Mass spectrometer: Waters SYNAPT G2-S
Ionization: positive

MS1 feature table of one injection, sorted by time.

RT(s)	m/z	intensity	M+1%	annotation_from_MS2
255	211.147	3.2e3	-
255	169.101	2.8e3	-
255	293.225	2.7e3	32
255	227.180	2.6e3	-
255	152.062	2.6e3	-
255	413.264	2.1e3	-
255	309.256	2.1e3	-
255	574.350	1.9e3	-
255	354.172	1.9e3	-
259	498.286	1.1e5	28
259	209.132	1.6e4	21
259	199.148	4.2e3	-
259	183.117	3.8e3	-
259	179.085	3.4e3	-
259	141.070	3.2e3	-
259	225.163	3.0e3	-
259	237.163	2.9e3	18
259	155.086	2.9e3	-
259	171.117	2.8e3	-
259	185.132	2.8e3	-
259	157.101	2.7e3	20
259	195.117	2.3e3	-
259	178.078	2.2e3	-
259	263.178	2.1e3	-
259	143.085	2.0e3	-
259	181.101	2.0e3	-
259	142.077	2.0e3	-
259	501.289	1.9e3	-
264	213.163	2.6e3	-
264	208.063	2.2e3	-
267	652.333	3.3e4	38
267	120.019	2.9e3	-
271	137.046	9.8e5	6
271	119.036	2.3e4	7
271	110.035	2.2e4	-
271	235.013	2.5e3	-
271	674.316	2.4e3	-
276	130.123	8.6e3	-
276	112.112	4.3e3	-
276	159.028	3.8e3	-
279	160.076	1.5e4	12
279	799.243	7.2e3	76
284	175.001	4.8e3	-
284	311.039	2.9e3	-
284	802.242	2.5e3	-
288	240.101	1.2e5	16
288	180.032	4.2e3	-
288	126.066	1.9e3	-
293	260.185	1.6e4	19
293	332.242	2.4e3	-
296	166.073	6.4e3	-
300	446.052	4.3e3	-
300	444.055	3.2e3	-
300	338.049	2.9e3	-
300	499.054	2.8e3	-
300	340.046	2.6e3	-
300	448.049	2.4e3	-
300	391.052	1.9e3	-
305	758.217	2.6e4	75
305	684.199	2.0e4	64
305	832.235	1.8e4	77
305	377.144	5.7e3	27
305	335.236	2.3e3	25
308	353.246	6.7e3	28
308	371.256	3.2e3	23
308	389.266	2.6e3	28
321	316.211	1.9e4	17
321	208.169	1.1e4	-
321	160.134	7.1e3	16
321	360.361	5.7e3	33
321	230.247	2.2e3	16
321	197.007	2.0e3	-
325	174.149	4.1e3	-
328	332.330	3.2e4	26
328	234.963	3.4e3	-
328	284.330	2.5e3	29
333	304.299	1.8e4	-
333	138.055	8.4e3	9
345	246.169	5.9e4	14
345	187.096	5.5e3	-
350	116.107	1.3e4	7
350	304.211	2.6e3	26
353	355.262	8.7e4	23
353	373.272	3.5e4	24
353	426.320	1.6e4	29	C24H44NO5+
353	447.248	9.4e3	30
353	431.275	7.0e3	41
353	146.118	6.2e3	15
353	391.282	3.5e3	27
353	319.241	2.9e3	-
353	229.154	2.7e3	-
362	302.195	1.3e4	20
362	721.502	2.2e3	59
365	361.272	2.9e4	26
365	290.159	1.4e4	18
365	659.255	8.9e3	26
365	570.280	7.0e3	33
365	621.301	6.4e3	35
365	643.282	5.0e3	19
365	385.272	4.4e3	29
365	363.287	4.2e3	-
365	697.212	2.7e3	-
365	546.280	2.6e3	41
365	681.237	2.4e3	-
365	269.226	2.2e3	-
370	603.290	8.2e3	31
374	799.244	7.4e3	72
374	526.313	3.5e3	-
374	118.087	3.4e3	-
374	337.273	3.2e3	-
378	137.046	9.3e5	5
378	269.087	2.4e4	12
378	110.035	2.1e4	-
378	119.036	1.9e4	7
378	583.320	1.5e4	32
378	559.148	1.3e4	26	C20H24N8NaO10+
378	159.028	1.1e4	-
378	341.304	7.4e3	22
378	537.166	7.2e3	32
378	565.310	4.9e3	23
378	329.025	4.0e3	-
378	339.288	3.3e3	-
378	327.140	2.9e3	-
378	639.287	2.5e3	-
378	563.293	2.0e3	-
382	291.069	2.9e4	12
382	150.078	1.3e4	-
382	282.119	8.8e3	24
382	581.305	6.8e3	29
382	575.122	5.9e3	22
382	313.273	3.2e3	31
382	120.020	2.5e3	-
382	134.118	2.0e3	-
382	235.014	2.0e3	-
382	596.352	2.0e3	31
382	310.164	1.9e3	-
382	153.041	1.9e3	-
385	232.154	2.3e5	11
385	173.081	2.2e4	8
385	305.160	1.7e4	18
385	555.290	6.2e3	22
385	577.278	3.9e3	48
390	307.043	1.2e5	11
390	175.002	5.9e3	-
390	344.998	4.2e3	18
390	423.162	4.0e3	23
390	131.050	2.8e3	-
390	467.186	2.6e3	21
394	120.081	2.0e5	8
394	103.055	2.6e4	10
394	166.087	1.5e4	13
394	118.065	1.4e4	-
394	379.135	4.6e3	-
394	241.998	3.7e3	-
394	149.060	2.9e3	-
394	210.050	2.7e3	-
394	119.070	2.6e3	-
394	385.205	2.3e3	-
394	341.180	2.1e3	-
399	185.098	1.2e4	17
399	132.102	7.1e3	10
399	335.110	4.0e3	-
399	625.357	2.0e3	-
402	158.118	1.1e6	7
402	382.178	7.0e4	21
402	338.189	3.5e4	20
402	420.134	1.6e4	21
402	196.074	6.8e3	7
402	462.265	6.7e3	29
402	645.330	5.9e3	37
402	404.160	5.6e3	25
402	180.100	4.6e3	-
402	623.345	4.5e3	54
402	533.322	3.7e3	-
402	621.328	3.3e3	29
402	480.275	2.4e3	-
402	498.286	2.2e3	27
402	304.211	2.1e3	-
402	140.107	2.0e3	-
407	188.070	3.8e4	13
407	146.060	2.5e4	9
407	148.133	2.0e4	10
407	144.081	7.8e3	-
407	332.206	3.9e3	22
407	230.138	3.3e3	-
407	159.092	3.0e3	-
407	597.330	2.4e3	-
411	170.059	4.5e3	18
411	496.337	2.7e3	38
411	282.048	2.5e3	16
411	281.008	2.5e3	-
411	310.201	2.0e3	-
411	265.034	2.0e3	-
414	126.092	2.6e4	9
414	255.091	2.0e4	21
414	301.142	1.3e4	13
414	432.236	9.0e3	23
414	230.070	8.3e3	11
414	293.046	5.9e3	-
414	211.101	5.3e3	-
